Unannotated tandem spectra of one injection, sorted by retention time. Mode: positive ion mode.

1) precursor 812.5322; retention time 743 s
207.8721=80,356.2486=5,454.2644=8,605.5387=99,627.5499=81,645.6722=8,714.6141=64,725.5636=100,794.4296=4

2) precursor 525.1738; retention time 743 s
147.1151=9,184.0708=5,239.0436=8,337.0193=70,413.0497=46,469.1115=100,525.1730=38

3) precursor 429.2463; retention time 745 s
98.9831=100,208.9504=64,318.9185=14,341.0138=7,359.0240=9,370.9587=6

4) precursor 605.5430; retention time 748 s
545.3551=5,546.4339=16,547.3647=100,587.3110=8

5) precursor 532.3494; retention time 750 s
277.2129=6,375.1676=100,431.2290=84,487.2906=29,532.3463=6

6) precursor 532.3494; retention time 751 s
431.2065=22,487.3083=100,515.3453=23

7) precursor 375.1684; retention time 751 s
263.0436=47,319.1054=100,375.1675=54

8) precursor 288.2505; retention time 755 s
106.0851=100,178.0686=11,227.1975=45,270.2394=5,288.2494=7

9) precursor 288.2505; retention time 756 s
88.0670=12,106.0045=100,227.1760=34,270.2585=19,271.1984=8

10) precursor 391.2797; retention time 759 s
71.1018=6,113.0683=30,148.9686=83,166.9601=18,261.0223=24,279.1024=100,373.1957=5

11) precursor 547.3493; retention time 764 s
410.3418=6,487.3172=100,488.3657=7,503.1789=7,515.2640=9,529.3296=17,530.4063=14

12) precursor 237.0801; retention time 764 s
105.0323=8,116.9666=100,134.9769=12,195.0335=89,219.1138=5

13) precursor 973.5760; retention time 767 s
319.1045=11,375.1673=100,431.2287=41,487.2917=6

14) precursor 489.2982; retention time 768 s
319.1042=5,320.1089=19,321.1116=22,375.1689=9,376.1711=55,377.1735=100,433.2353=11

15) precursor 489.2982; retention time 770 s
376.1299=8,377.1296=10,432.2283=28,433.2112=100

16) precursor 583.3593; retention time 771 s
362.6736=10,374.1313=6,377.4659=6,437.3456=13,443.2261=7,451.2113=6,482.3431=9,502.9112=7,509.3181=18,512.2256=7,519.7800=7,520.4171=9,523.3210=14,525.2199=100,527.3307=9,547.3344=10,556.6973=13,564.5485=20,565.3992=22,566.3632=15,571.6824=9,573.8637=8

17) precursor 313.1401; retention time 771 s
91.0532=100,95.0839=16,101.0587=26,105.0323=59,105.0683=6,109.0998=18,111.0428=57,123.1153=8,129.0531=26,145.0995=13,149.0215=66,183.0320=7,183.0990=21,193.0986=34,201.0435=60,209.0931=6,217.0986=8,267.0791=18,269.0952=6,271.1647=13,283.0303=9,295.1079=6

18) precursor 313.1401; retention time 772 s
91.1248=11,147.0217=6,149.0183=8,183.1017=21,186.2407=7,193.1429=10,201.1303=11,204.9750=100,209.1985=11,221.0163=8,228.0166=6,235.2448=9,239.1067=17,251.1907=6,257.2065=32,267.0251=23,268.9452=7,271.1853=6,277.2801=6,285.1554=15,295.1812=36,296.1168=13

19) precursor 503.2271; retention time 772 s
217.0961=23,297.1218=1,353.1833=8,371.1942=2,447.1639=29,503.2255=100

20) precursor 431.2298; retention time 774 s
98.9831=41,208.9506=10,210.9468=4,263.0433=8,319.1053=58,375.1674=100

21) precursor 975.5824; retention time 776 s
319.1054=15,320.1068=8,375.1668=100,376.1705=100,377.1728=35,431.2275=24,432.2322=39,433.2346=17,488.2983=4,531.2535=7

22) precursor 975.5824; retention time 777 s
262.9910=6,264.0767=4,319.0505=8,320.0606=6,375.0987=42,376.1303=45,377.2039=14,431.2913=26,432.2455=49,433.3290=17,487.2455=64,488.2929=100,489.2733=56

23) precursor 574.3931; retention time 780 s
115.0744=9,180.9744=6,219.0590=4,227.1942=5,319.1018=6,375.1679=100,431.2286=70,435.3794=5,450.4328=5,487.2880=18,517.2103=7,518.2000=9

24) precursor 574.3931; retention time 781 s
421.1773=6,431.2587=29,470.9990=6,479.3742=7,487.3067=100,488.4734=9,489.6674=11,513.9904=6,517.2560=11,518.2322=12,519.1754=11,530.3027=7,531.2996=8,534.4977=7,539.3886=21,543.1786=8,556.6675=74,557.3895=71,558.4298=10,559.6673=9,563.5018=9,565.9608=8

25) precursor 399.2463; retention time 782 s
98.9832=10,101.0950=14,111.0429=4,124.9985=7,143.0087=21,199.0704=100,299.1581=23,343.1263=5

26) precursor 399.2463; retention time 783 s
165.1500=7,199.0714=31,219.1776=9,255.1792=17,273.3335=22,285.1096=5,298.2049=9,299.1032=100,300.2169=60,311.1853=5,323.7481=8,343.1681=37,344.1794=7,356.0970=6,381.3138=10,382.2722=10

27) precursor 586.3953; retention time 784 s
369.1267=7,431.2946=17,435.2234=6,455.3395=5,486.5364=8,487.3811=79,488.3001=7,499.3916=9,525.3168=26,526.2764=100,527.3850=41,528.3140=12,529.3416=7,530.3491=7,531.2479=5,543.2319=8,544.2292=5,545.2744=44,547.2970=19,551.4483=5,568.4077=15,569.4713=74

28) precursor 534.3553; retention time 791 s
375.1678=18,376.1709=82,377.1734=100,431.2261=5,432.2319=32,433.2351=77,488.2922=4,489.2974=27

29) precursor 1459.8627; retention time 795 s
531.8853=22,628.6259=8,765.3168=13,951.6171=23,979.7610=22,987.5763=19,1028.1324=47,1040.0627=27,1057.7230=35,1135.3076=15,1139.6550=13,1174.6996=17,1219.4497=14,1255.5044=23,1362.3328=35,1374.7906=34,1377.6603=100,1399.6866=57,1412.0834=24,1441.2489=32,1447.4995=33

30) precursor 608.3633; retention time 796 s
149.0235=5,173.8705=5,298.3687=5,313.2111=5,327.3197=5,398.4371=10,466.7728=16,476.4533=14,477.1275=16,496.8092=26,517.9450=15,528.2905=15,543.3279=6,548.6843=16,550.0527=83,552.3525=46,553.4652=14,564.2034=11,565.3094=11,590.9467=100

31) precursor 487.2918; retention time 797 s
319.1054=21,375.1675=100,431.2290=14

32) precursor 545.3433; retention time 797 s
102.9353=11,116.9078=5,125.8296=8,359.3994=31,398.1126=20,400.4683=11,401.3365=10,433.1887=9,460.5367=7,468.6741=20,485.7407=14,528.4335=100

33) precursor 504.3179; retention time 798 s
320.1101=5,375.1678=40,376.1711=100,431.2266=13,432.2323=77,488.2942=26

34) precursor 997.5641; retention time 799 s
125.0668=5,179.9366=5,375.1494=9,402.4606=6,491.8110=5,509.2715=58,510.2759=100,511.2799=52,524.4149=6,531.2587=21,583.0954=5,612.4541=6,776.9796=5,787.7076=6,915.0043=6,929.3043=6,937.6862=6,959.4962=9,980.8298=6

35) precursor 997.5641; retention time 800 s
509.3185=51,510.3123=100,511.3853=68,979.1208=8

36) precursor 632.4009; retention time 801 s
145.9999=40,266.1725=6,299.0090=8,342.3825=8,403.4145=5,487.4182=5,543.3394=7,545.1637=5,547.3298=42,549.4919=7,569.5370=4,572.3340=10,574.4670=11,576.1007=6,586.2827=7,587.3171=5,597.4849=9,614.4182=100,615.4539=22

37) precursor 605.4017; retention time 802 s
95.0845=100,97.1001=65,109.1000=61,111.1156=43,118.0846=16,121.0998=35,123.1153=33,135.1150=46,137.1310=15,149.1302=20,151.1459=17,165.1615=12,247.2388=27,249.2561=11,265.2491=80,267.2654=27,375.1509=23,376.1558=11,549.1697=10,562.2305=10,563.2142=25,605.3947=13

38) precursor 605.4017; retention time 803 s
265.3187=8,509.3257=9,546.3888=22,547.4392=100,549.3107=5,562.3030=6

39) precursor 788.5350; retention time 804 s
94.0649=5,94.0674=6,184.0709=100,241.9985=8,253.0499=7,255.9039=6,274.8908=6,350.2628=8,361.2217=6,431.2047=9,440.8691=7,533.5128=7,603.5286=40,668.6865=7

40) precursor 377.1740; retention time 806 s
263.0437=5,264.0470=19,265.0492=25,320.1090=36,321.1114=100,377.1736=97

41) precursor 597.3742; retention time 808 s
279.2330=28,283.1094=18,297.3616=15,357.1636=15,365.2982=18,369.2297=62,403.9222=25,405.0963=26,409.1752=77,418.2752=23,456.4263=33,499.3169=24,501.2104=22,511.9641=16,535.4634=18,537.3813=32,538.7676=16,541.2873=28,561.5186=15,567.3069=32,579.4819=100,588.5223=33

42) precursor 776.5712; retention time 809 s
184.1167=6,512.4521=5,591.6383=100,691.3246=14,716.6761=5,734.7504=4,758.3787=5,759.1111=21

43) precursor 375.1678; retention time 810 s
263.0439=46,319.1057=100,375.1680=57

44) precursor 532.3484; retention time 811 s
195.0001=7,375.1675=49,376.1708=100,431.2281=27,432.2321=93,488.2940=40

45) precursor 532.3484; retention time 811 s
431.2829=7,432.2769=19,487.3371=18,488.3444=100

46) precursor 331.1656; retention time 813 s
91.0534=20,98.9832=100,105.0324=19,107.0480=39,108.0432=36,116.9643=6,117.0687=58,119.0844=8,130.0848=11,131.0481=14,132.0512=12,133.0612=9,148.0952=12,149.0986=8,172.1581=7,193.9942=6,203.1038=18,210.0967=12,211.0998=14,227.9726=7,228.1994=16,271.2431=68

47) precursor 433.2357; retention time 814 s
98.9832=100,208.9505=23,210.9474=31,244.9943=6,320.9154=5,322.9120=4,377.0869=6

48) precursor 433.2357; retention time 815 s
319.0205=5,320.9145=47,322.9013=31,376.1936=33,377.1566=100

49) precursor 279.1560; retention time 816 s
95.0845=22,105.0326=8,107.0839=5,109.1000=15,121.1000=10,123.1153=13,127.1099=4,133.0988=5,135.1149=9,137.1307=8,147.1150=4,149.0215=100,149.0945=4,149.1309=5,173.1300=6,217.0972=4,233.0922=5,243.2069=7,261.0884=13,261.1277=5,261.2172=18

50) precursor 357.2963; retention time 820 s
91.0534=8,105.0324=42,105.0689=7,115.0377=100,117.0682=6,133.0477=8,219.1128=4,237.1239=9,283.1064=4,287.0034=12,295.1474=5,316.8543=14,326.8494=4,339.1319=6,357.2973=7

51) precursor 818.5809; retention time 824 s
305.2565=11,382.4231=8,429.3422=12,538.0791=10,554.3770=13,564.9131=9,581.2488=7,598.9915=6,624.5288=11,633.7091=100,644.4495=11,670.1847=11,691.0084=8,731.5701=28,733.1261=19,765.6116=7,774.5469=22,775.2156=10,782.5939=12,800.8470=7,801.7361=6,805.3737=8

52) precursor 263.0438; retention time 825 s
99.1289=6,109.0844=7,137.1243=14,149.0679=15,153.1481=7,165.0414=10,166.9002=10,175.1213=9,179.0117=8,189.2186=9,203.1236=20,221.2568=16,222.1032=14,228.7827=4,235.1692=6,245.1703=100,263.0420=17

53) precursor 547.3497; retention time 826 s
474.9565=8,487.2725=100,488.3272=9,529.4523=5,538.4128=35

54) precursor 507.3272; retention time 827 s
115.9837=5,118.0802=6,155.2015=6,194.9995=34,195.8872=6,226.1397=6,313.2693=18,322.1118=10,353.3630=6,371.0876=6,376.1700=23,377.1730=97,378.1761=100,412.2642=5,433.2323=18,434.2376=65,439.1559=7,490.3010=18

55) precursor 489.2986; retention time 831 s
319.1055=8,320.1084=24,321.1114=22,375.1619=17,376.1704=63,377.1732=100,433.2352=11

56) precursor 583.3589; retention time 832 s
436.1328=6,487.3856=5,509.2546=4,523.2880=4,525.2695=100,565.3588=18

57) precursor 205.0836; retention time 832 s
109.1004=41,119.0834=32,121.0996=62,135.1153=100,148.1093=44,149.1304=83,159.1147=53,162.1251=32,162.9255=29,163.0029=40,187.1107=47,187.1471=41,190.0757=45,203.0824=88

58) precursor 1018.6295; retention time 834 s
531.2540=100,532.2572=100

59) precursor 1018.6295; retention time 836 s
531.2837=100,532.3641=93,1000.6791=5,1018.6235=24

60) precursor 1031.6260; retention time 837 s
90.9518=4,133.0845=6,240.1003=4,271.1545=5,320.1973=4,372.9204=5,375.1505=8,503.1518=6,529.1740=7,531.2542=13,599.5237=5,631.1376=5,635.3093=5,685.2646=5,686.8737=5,919.3638=35,920.3782=13,975.4292=100,976.4312=47

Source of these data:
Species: Homo sapiens
Instrument: LTQ Orbitrap Velos
Sample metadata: treatment: pandemic H1N1 influenza virus (Cal04); strain: Calu-3; time: 24 h; material: cultured lung cells, lipid extract; extract: MPLEx chloroform/methanol, organic phase (lipids); method: lipidomics LC-MS/MS, positive mode, C18 column, LTQ Orbitrap Velos
Data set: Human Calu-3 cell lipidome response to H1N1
